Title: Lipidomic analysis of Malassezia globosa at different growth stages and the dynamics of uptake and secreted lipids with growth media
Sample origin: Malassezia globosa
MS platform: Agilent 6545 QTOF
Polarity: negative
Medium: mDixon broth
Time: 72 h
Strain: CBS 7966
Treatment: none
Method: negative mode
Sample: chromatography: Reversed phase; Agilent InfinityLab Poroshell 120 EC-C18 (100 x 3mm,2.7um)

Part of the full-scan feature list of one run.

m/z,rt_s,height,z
219.011,429,9.4e2,-
531.317,429,8.6e2,-
218.929,430,9.2e2,-
337.207,430,8.8e2,-
262.038,430,1.0e3,-
396.219,431,1.5e3,-
139.007,431,1.1e3,-
486.313,432,1.7e3,-
113.003,432,1.3e3,-
231.012,432,1.1e3,-
156.014,432,1.1e3,-
182.988,433,1.6e3,-
247.026,433,8.7e2,-
276.019,433,8.6e2,-
176.020,433,9.7e2,-
112.007,434,1.8e3,-
955.972,434,1.7e3,-
129.021,434,1.6e3,-
471.383,434,9.2e2,-
177.017,434,8.8e2,-
805.984,434,8.3e2,-
488.313,435,1.5e3,-
1036.995,435,8.7e2,-
217.034,436,9.3e2,-
235.023,436,1.2e3,-
418.324,438,1.3e3,-
473.283,438,1.3e3,-
381.248,439,1.6e3,-
449.311,439,1.4e3,-
221.155,439,1.0e3,-
429.304,439,9.0e2,-
335.013,439,8.3e2,-
313.218,439,1.8e3,1
459.296,439,1.5e3,-
533.456,439,1.3e3,-
342.251,439,1.1e3,-
163.003,439,1.0e3,-
370.247,439,9.0e2,-
190.019,440,1.9e3,-
341.201,440,1.7e3,-
